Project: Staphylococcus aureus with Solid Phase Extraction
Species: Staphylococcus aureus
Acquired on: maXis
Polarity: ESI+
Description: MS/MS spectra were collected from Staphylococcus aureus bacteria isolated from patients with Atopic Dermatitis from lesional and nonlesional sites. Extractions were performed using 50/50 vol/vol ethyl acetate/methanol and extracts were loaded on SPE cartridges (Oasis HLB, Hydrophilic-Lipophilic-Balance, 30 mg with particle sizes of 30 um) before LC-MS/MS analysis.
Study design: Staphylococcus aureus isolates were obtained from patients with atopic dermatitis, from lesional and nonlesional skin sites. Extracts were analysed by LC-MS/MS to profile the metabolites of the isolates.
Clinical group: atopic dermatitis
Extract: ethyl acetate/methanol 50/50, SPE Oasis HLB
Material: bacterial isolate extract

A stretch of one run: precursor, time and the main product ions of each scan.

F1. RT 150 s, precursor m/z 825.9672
825.967:100 693.962:17 469.930:13 470.919:10 337.890:10 254.927:9 581.944:9 357.906:9 291.905:8 390.139:7 583.935:7 263.901:7 581.902:7 431.183:7

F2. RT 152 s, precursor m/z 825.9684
825.971:100 245.894:11 469.943:9 357.915:9 693.954:8 250.918:7 359.811:7 337.895:7 581.933:7 451.871:7 584.025:7 287.151:6 433.951:6 441.004:6

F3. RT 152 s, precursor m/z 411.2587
411.265:100 215.138:56 298.167:37 200.020:35 112.113:34 294.181:32 197.124:27 211.145:26 196.121:22 217.139:21 349.141:20 155.084:20 198.123:19 144.107:18

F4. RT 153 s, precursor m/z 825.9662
825.969:100 245.892:14 693.952:11 583.950:10 263.911:9 469.919:9 581.933:8 823.022:7 536.188:7 561.933:7 264.870:7 548.015:7 525.121:6 357.901:6

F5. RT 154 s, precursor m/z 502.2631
502.265:100 387.203:46 240.139:40 263.142:31 285.103:31 388.212:27 120.081:25 222.122:24 116.068:23 330.133:23 241.118:22 264.140:21 309.190:20 267.059:18

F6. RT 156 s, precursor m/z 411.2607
215.135:100 411.264:69 169.134:40 242.981:22 354.200:21 299.181:20 197.126:18 148.074:16 197.096:16 169.074:15 358.201:15 145.006:14 156.098:14 323.171:14

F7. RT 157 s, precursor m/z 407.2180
217.114:100 187.064:38 286.140:36 312.194:27 225.097:24 309.232:23 199.110:22 294.194:22 385.199:21 86.096:21 198.057:20 199.023:19 212.146:19 116.073:19

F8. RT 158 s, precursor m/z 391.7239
200.137:100 201.143:68 242.943:34 155.110:32 183.115:31 149.026:29 311.195:29 130.047:27 228.138:26 290.170:23 331.122:21 150.031:20 309.205:19 269.105:18

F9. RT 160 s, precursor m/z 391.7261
200.139:100 228.132:55 147.079:42 248.125:41 308.196:24 183.115:20 183.151:19 239.145:13 84.043:13 212.143:13 101.072:13 280.156:11 184.122:11 197.126:10

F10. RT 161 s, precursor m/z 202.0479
202.050:100 87.031:26 178.963:20 199.992:20

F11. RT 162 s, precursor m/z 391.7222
200.145:100 147.079:82 308.196:79 141.104:53 228.135:43 248.126:43 201.140:30 311.219:30 155.007:29 167.037:29 279.154:29 342.042:27 149.020:27 335.119:25

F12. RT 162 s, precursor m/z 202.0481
202.051:100 99.073:18 160.961:11

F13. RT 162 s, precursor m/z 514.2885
229.156:100 402.202:23 252.055:16 268.110:15 488.798:14 308.188:13 262.085:12 473.169:12 248.038:11 140.113:11 311.128:11 257.821:10 455.167:10 303.234:9

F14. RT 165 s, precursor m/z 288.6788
251.151:100 116.070:51 110.074:35 178.133:31 223.163:28 252.147:23 86.098:17 223.141:16 117.071:13 181.104:12 253.216:12

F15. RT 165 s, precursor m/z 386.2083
386.207:100 289.152:42 146.096:22 157.059:21 272.145:20 173.064:17 340.150:17 177.161:16 212.095:16 201.117:15 217.025:15 126.052:15 110.076:15 347.091:15

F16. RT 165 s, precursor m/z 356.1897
271.142:100 85.033:49 171.112:46 243.113:38 253.093:36 326.163:24 272.140:15 290.232:15

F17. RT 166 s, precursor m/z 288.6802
251.149:100 116.071:85 223.156:64 110.071:60 178.133:37 116.048:14 229.157:12 252.158:12 117.074:11 95.063:9 93.045:9 104.011:7 138.066:7 253.140:7

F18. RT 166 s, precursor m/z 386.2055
231.099:100 289.141:81 243.147:77 140.070:73 345.060:73 141.073:68 203.104:67 205.094:63 106.048:60 335.091:60 309.204:56 327.141:56 319.093:54 367.130:50

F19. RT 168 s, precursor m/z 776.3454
203.098:100 776.340:93 574.242:64 340.159:63 411.187:51 136.078:42 383.195:38 266.126:37 774.417:37 773.428:33 203.067:29 575.259:28 261.149:26 280.076:25

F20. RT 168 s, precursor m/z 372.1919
223.165:100 201.142:72 329.090:71 128.069:70 100.077:67 86.101:66 319.103:66 99.043:65 177.112:64 213.156:59 273.000:59 287.068:58 331.236:58 275.135:57

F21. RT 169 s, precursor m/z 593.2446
593.244:100 591.324:13 357.194:11 393.296:10 176.102:8 173.074:8 328.102:8 245.106:8 418.170:7 493.219:7 201.123:7 267.117:7 352.280:7 546.292:7

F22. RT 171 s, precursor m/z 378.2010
229.158:100 212.101:80 346.687:24 139.082:21 357.239:20 203.065:18 164.108:17 367.698:17 361.176:16 202.128:15 115.089:15 267.130:15 355.691:14 238.122:13

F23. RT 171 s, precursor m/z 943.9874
943.988:100 342.919:8 602.688:7 236.130:7 459.068:7 675.196:7 866.332:7 219.047:6 307.989:5 826.379:5 718.269:5 267.074:5 938.708:5 387.061:4

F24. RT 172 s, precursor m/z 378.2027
212.101:100 229.154:72 316.145:49 212.077:35 203.065:28 197.106:27 369.684:27 229.113:24 174.128:23 173.125:21 116.070:20 309.145:19 183.141:18 184.108:18

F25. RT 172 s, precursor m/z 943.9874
943.986:100 580.781:15 418.265:12 343.216:10 213.100:10 848.024:9 555.292:9 659.190:9 732.957:9 672.339:9 498.019:8 440.266:8 405.054:8 894.174:7

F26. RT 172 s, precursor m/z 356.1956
296.122:100 326.887:98 295.160:80 205.093:73 181.022:61 213.126:61 294.182:53

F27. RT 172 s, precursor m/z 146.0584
118.067:100 122.024:42 119.069:35 126.920:31

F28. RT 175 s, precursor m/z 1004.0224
943.988:100 944.999:35 243.142:27 768.325:23 211.143:22 377.167:19 882.078:18 769.323:17 818.526:17 581.313:16 306.128:16 642.115:15 1001.361:15 586.921:15

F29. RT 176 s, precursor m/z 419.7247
230.115:100 365.227:24 337.232:17 320.127:12 183.147:12 169.131:10 394.968:10 355.139:9 172.104:9 215.135:9 217.121:9 366.211:9 213.086:8 231.086:8

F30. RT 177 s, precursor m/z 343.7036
229.157:100 214.128:49 230.157:31 197.105:19 311.188:18 169.105:10 232.160:10 185.110:9 120.081:8 217.133:8 139.099:8 215.125:8 322.039:7 157.114:7

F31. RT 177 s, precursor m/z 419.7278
230.112:100 231.116:22 337.229:16 365.219:14 217.134:7 366.230:6 399.179:5 399.208:4 231.092:4 240.173:4 245.133:4 337.176:3 246.145:3 315.029:3

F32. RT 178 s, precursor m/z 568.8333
230.113:100 226.121:26 468.243:15 213.085:13 328.219:13 228.170:12 329.181:9 437.201:8 339.203:8 231.116:7 228.135:6 129.103:6 215.148:6 453.230:5

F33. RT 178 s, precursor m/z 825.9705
825.961:100 243.893:15 581.919:11 227.927:9 313.667:9 335.901:9 245.900:8 693.965:8 299.926:8 358.893:7 265.900:7 356.891:7 307.866:7 467.938:6

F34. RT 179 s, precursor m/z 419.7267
230.114:100 337.222:16 231.118:14 365.214:12 183.150:11 252.132:11 213.088:11 245.127:10 217.134:7 155.080:6 338.235:4 399.206:4 366.219:3 247.130:3

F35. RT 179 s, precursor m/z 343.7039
229.157:100 214.129:22 157.112:18 230.156:15 169.110:13 155.080:11 215.135:10 286.199:9 104.053:8 183.136:8 271.156:8 105.034:8 180.073:8 198.105:8

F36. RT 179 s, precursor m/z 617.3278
617.328:100 316.184:48 183.146:34 211.144:24 201.127:23 211.133:23 284.146:19 577.293:17 317.189:17 147.073:15 168.076:14 229.154:14 173.132:14 258.064:14

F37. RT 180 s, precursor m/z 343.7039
229.154:100 211.140:55 157.107:47 112.080:43 343.704:43 214.134:41 172.103:40 295.183:39 302.152:35 228.893:33 184.064:26 186.137:20 274.146:12

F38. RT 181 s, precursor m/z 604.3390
555.312:100 556.318:30 248.126:24 340.167:21 226.118:18 453.244:14 173.126:10 147.076:9 308.194:8 170.044:7 425.236:7 341.164:6 231.098:6 211.141:5

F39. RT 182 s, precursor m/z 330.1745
118.086:100 169.101:57 316.169:47 298.161:40 217.130:36 170.098:34 227.101:30 229.114:27 183.109:22 245.126:22 270.163:20 199.097:18 317.175:16 116.074:15

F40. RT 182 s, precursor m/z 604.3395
555.312:100 226.117:34 248.126:24 340.167:24 147.076:20 556.324:18 173.129:16 458.254:13 231.096:12 230.112:11 198.120:9 409.244:9 425.242:8 453.245:8

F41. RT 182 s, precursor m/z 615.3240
341.178:100 248.125:67 226.120:48 383.185:36 173.129:35 337.215:33 249.125:32 529.325:31 577.288:31 227.127:30 362.129:29 185.130:28 318.930:28 321.193:28

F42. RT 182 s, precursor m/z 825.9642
825.962:100 245.891:13 321.922:10 467.919:9 697.309:8 581.884:7 320.932:7 357.903:6 427.921:6 247.894:6 824.111:6 634.521:6 788.354:6 451.914:6

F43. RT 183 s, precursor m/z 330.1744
118.087:100 316.162:41 298.132:38 169.098:33 229.113:25 245.131:16 199.107:16 120.080:14 166.082:14 103.061:13 246.126:12 278.897:12 208.110:12 183.106:11

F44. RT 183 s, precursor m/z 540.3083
215.138:100 200.139:51 228.133:48 316.184:18 391.236:14 409.245:8 308.200:8 228.103:8 201.141:8 268.165:7 195.115:7 312.194:7 211.146:7 183.111:6

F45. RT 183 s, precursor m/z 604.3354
555.316:100 248.124:38 556.312:30 173.126:23 226.117:23 340.164:18 147.078:13 211.147:12 295.150:12 170.049:11 453.242:10 557.328:9 312.175:8 183.151:8

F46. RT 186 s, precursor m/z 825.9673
825.969:100 245.896:14 584.920:12 820.537:10 252.936:8 411.200:8 582.923:8 822.323:8 395.225:8 449.214:8 675.935:8 321.942:7 250.944:7 493.197:7

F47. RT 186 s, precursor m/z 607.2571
555.312:100 607.253:99 556.325:73 106.049:40 248.121:36 340.153:34 147.074:34 183.142:32 177.115:28 357.189:25 391.248:25 410.163:25 230.113:24 271.152:23

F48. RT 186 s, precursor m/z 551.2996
326.208:100 228.136:50 200.144:40 183.110:24 115.961:23 187.110:20 215.147:19 90.929:19 272.166:17 250.118:17 450.205:16 508.003:16 133.969:16 229.149:15

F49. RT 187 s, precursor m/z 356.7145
229.154:100 240.151:22 321.202:13 292.177:12 230.157:11 230.135:10 250.115:10 176.070:10 117.068:9 141.100:9 116.071:8 195.089:8 184.123:8 309.205:8

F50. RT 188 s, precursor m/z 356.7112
229.154:100 240.150:51 216.126:27 123.112:24 337.192:23 150.094:21 249.123:21 230.162:20 116.069:18 190.102:17 331.218:17 223.122:17 206.083:17 218.155:17

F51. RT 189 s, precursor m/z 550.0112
228.135:100 115.959:40 229.147:22 334.154:22 173.129:21 226.117:21 229.955:21 174.126:21 186.084:20 195.116:20 246.989:20 529.325:19 537.260:18 237.960:17

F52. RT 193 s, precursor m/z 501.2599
230.114:100 231.118:15 337.236:11 233.132:8 261.123:7 213.085:7 116.073:6 183.154:5 245.121:5 240.174:4 252.155:4 302.149:4 133.057:3 197.086:3

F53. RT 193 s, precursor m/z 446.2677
326.207:100 229.155:48 340.159:29 326.160:15 287.147:14 257.141:14 218.141:13 214.113:13 228.130:12 332.708:12 308.196:12 226.110:11 166.082:9 425.247:9

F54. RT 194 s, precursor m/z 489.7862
326.208:100 229.149:36 201.125:24 226.119:18 340.160:16 198.129:15 173.129:15 453.233:14 327.218:14 233.127:13 196.094:12 230.157:12 325.185:9 234.108:9

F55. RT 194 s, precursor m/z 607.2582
607.259:100 279.136:26 417.168:25 576.300:18 206.114:16 563.271:16 604.358:16 605.358:15 166.062:14 200.142:14 211.143:14 321.071:14 453.271:14 183.150:14

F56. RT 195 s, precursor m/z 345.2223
229.156:100 251.149:73 223.149:27 230.159:18 110.073:17 252.161:10 225.154:9 136.073:9 252.139:9 251.112:9 239.085:9 178.138:8 249.095:7 330.194:7

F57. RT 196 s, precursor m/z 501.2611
230.113:100 213.089:20 215.141:17 173.129:17 231.115:17 183.150:12 229.152:8 261.126:7 211.149:7 233.126:7 404.702:5 201.126:5 365.220:5 409.243:5

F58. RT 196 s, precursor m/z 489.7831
326.211:100 229.152:58 173.128:38 327.203:22 453.242:21 115.087:16 226.119:15 140.075:13 198.123:13 340.150:12 209.100:10 439.287:10 200.134:10 159.058:10

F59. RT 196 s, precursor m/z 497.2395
116.070:100 358.136:50 341.104:22 136.078:22 145.049:22 326.203:19 447.223:19 137.082:16 233.130:16 202.087:16 248.089:14 382.205:13 279.112:12 260.139:12

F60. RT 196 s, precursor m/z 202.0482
202.050:100 185.111:11 182.966:8 171.964:6

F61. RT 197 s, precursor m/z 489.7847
326.211:100 229.151:75 226.120:62 340.165:55 173.125:47 327.210:47 186.142:30 229.119:24 263.139:21 375.707:21 201.124:20 436.219:17 341.155:16 225.094:16

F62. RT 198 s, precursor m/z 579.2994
229.155:100 440.249:15 230.161:8 207.109:6 419.204:6 230.139:5 238.117:4 167.082:4 343.209:4 325.180:4 570.756:4 235.109:3 197.093:3 362.312:3

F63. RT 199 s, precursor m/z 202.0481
202.047:100 201.979:17 202.019:10 201.344:4

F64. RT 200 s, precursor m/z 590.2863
229.157:100 462.228:81 169.104:51 365.176:46 303.147:41 207.108:39 460.174:35 575.331:34 233.125:32 577.274:32 245.130:31 438.150:30 348.152:29 281.099:29

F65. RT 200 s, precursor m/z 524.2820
425.217:100 199.144:83 171.151:61 246.118:45 312.962:30 425.706:28 462.251:25 480.251:25 335.093:24 236.105:23 338.176:23 524.281:23 269.820:22 164.925:22

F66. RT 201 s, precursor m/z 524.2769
199.144:100 245.114:53 449.253:35 508.249:33 229.166:30 283.074:28 396.004:27 494.179:26 422.207:25 498.523:24 480.483:22 171.146:22 229.914:22 169.061:21

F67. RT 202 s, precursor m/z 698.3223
229.152:100 217.081:79 230.159:51 309.146:45 698.318:34 189.084:30 440.251:26 575.319:23 288.128:23 462.236:22 332.163:21 219.073:20 212.099:19 555.277:16

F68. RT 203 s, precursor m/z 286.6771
120.079:100 169.134:75 86.095:60 197.123:47 133.099:32 218.137:24 126.051:22 198.131:22 176.137:21 132.108:17 195.112:15 280.165:14 196.106:11 285.128:10

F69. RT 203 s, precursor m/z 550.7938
230.113:100 213.087:21 217.136:21 365.220:15 133.969:12 360.193:12 235.141:11 507.255:9 232.112:9 115.960:9 203.099:9 230.076:8 245.129:8 231.118:8

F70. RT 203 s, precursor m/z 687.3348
229.156:100 230.156:69 217.083:68 440.240:56 440.257:46 288.115:40 212.099:39 343.199:34 619.264:32 534.222:28 441.262:26 620.285:23 472.208:21 314.136:18

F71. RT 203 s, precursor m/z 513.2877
245.111:100 199.143:18 341.198:17 98.063:16 342.175:16 472.289:16 110.069:14 171.149:14 342.134:14 297.052:13 217.137:12 454.013:11 399.225:10 166.083:10

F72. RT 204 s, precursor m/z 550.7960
230.111:100 235.147:24 115.083:23 341.938:20 337.187:17 533.979:17 229.930:16 337.956:16 508.274:15 231.091:14 245.123:13 168.945:13 244.094:13 263.144:13

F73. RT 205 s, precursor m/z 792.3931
790.400:100 792.388:77 383.219:75 229.161:45 245.134:44 227.101:39 327.178:37 326.176:26 445.235:24 548.270:23 228.110:21 302.145:20 280.164:19 549.262:18

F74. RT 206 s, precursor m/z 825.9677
825.973:100 469.915:11 693.946:11 263.903:10 581.927:9 229.918:7 823.026:6 261.917:6 247.946:6 244.949:6 335.926:5 470.902:5 694.801:5 170.965:5

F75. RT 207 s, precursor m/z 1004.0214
943.989:100 944.991:18 911.585:16 367.235:12 381.177:9 310.044:9 247.158:9 684.270:9 646.955:8 540.511:8 903.034:7 297.121:7 946.010:7 611.331:6

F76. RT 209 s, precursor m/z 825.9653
825.964:100 581.930:16 252.940:9 372.980:8 472.201:7 263.903:7 247.970:7 293.891:6 284.143:6 410.826:6 437.099:6 786.135:6 694.957:6 335.905:6

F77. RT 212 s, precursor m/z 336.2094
132.101:100 199.143:75 120.080:69 171.149:66 195.115:30 217.132:22 296.196:21 86.093:21 245.128:20 98.061:19 197.132:18 121.074:16 294.175:16 213.139:14

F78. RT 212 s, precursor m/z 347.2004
171.147:100 199.145:25 245.130:23 235.083:20 172.155:19 120.081:17 200.131:17 163.090:15 279.175:14 221.133:14 285.119:13 217.117:11 265.138:11 98.064:11

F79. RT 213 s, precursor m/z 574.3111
199.144:100 171.149:63 475.242:36 474.741:35 344.180:31 426.222:19 508.247:17 572.351:17 345.186:15 172.153:14 334.173:14 526.276:14 217.132:13 245.123:13

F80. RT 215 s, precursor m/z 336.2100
120.080:100 132.100:37 195.109:34 197.125:30 171.150:29 126.053:29 167.124:25 314.197:23 117.938:22 279.170:20 258.101:20 314.157:20 182.114:18 86.099:16

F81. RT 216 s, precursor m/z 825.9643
825.969:100 245.898:16 693.945:13 265.904:13 194.005:8 230.108:8 299.929:8 581.946:8 259.931:7 583.944:6 247.855:6 469.927:5 241.081:5 236.957:5

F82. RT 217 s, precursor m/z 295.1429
295.147:100 222.127:63 267.148:28 267.171:26 290.821:24 293.159:17 209.106:17

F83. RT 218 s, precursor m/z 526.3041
526.301:100 152.077:20 228.157:20 386.235:17 245.118:16 238.110:16 192.888:15 143.118:14 215.137:14 397.265:13 216.103:13 256.158:13 341.043:13 272.160:13

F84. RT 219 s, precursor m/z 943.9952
943.996:100 806.310:13 684.206:11 270.077:10 276.010:10 942.437:10 496.170:9 290.081:9 658.519:9 397.260:8 731.383:8 865.409:8 409.204:8 244.130:7

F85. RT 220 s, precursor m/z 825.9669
825.959:100 581.933:11 263.905:10 563.924:8 478.033:8 693.945:8 822.993:7 235.102:7 245.893:7 355.915:7 428.209:7 333.902:6 279.988:6 631.313:6

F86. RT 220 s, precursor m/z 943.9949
943.993:100 520.240:12 424.495:12 509.060:10 656.214:10 205.110:10 525.153:9 490.975:9 325.214:8 344.172:7 799.432:7 748.896:7 515.659:6 940.519:6

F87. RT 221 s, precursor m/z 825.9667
825.961:100 693.943:18 695.964:7 175.991:6 198.084:6 581.834:6 583.929:6 581.920:6 357.922:6 398.135:6 519.177:5 275.926:5 263.896:5 321.940:5

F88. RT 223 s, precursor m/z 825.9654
825.970:100 693.956:11 581.948:7 822.010:7 369.928:6 357.907:6 317.938:5 245.896:5 244.122:5 492.911:5 327.988:5 245.930:5 238.928:5 711.969:5

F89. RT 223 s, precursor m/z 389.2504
389.253:100 149.021:19 387.706:16 197.080:14 292.896:12 154.076:11 387.234:10 313.940:9 167.026:8 387.176:8 186.142:8 269.033:8

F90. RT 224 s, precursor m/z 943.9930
943.986:100 695.391:8 480.195:8 682.416:7 878.396:7 375.190:7 344.196:7 699.167:6 294.214:6 877.495:5 339.223:5 631.241:5 579.298:5 786.285:4

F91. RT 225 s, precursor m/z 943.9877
436.237:100 519.252:98 323.157:91 555.298:77 901.360:77 748.304:74 621.175:70 941.459:68 453.208:66 572.279:66 597.336:62 616.850:60 827.426:60 935.329:40
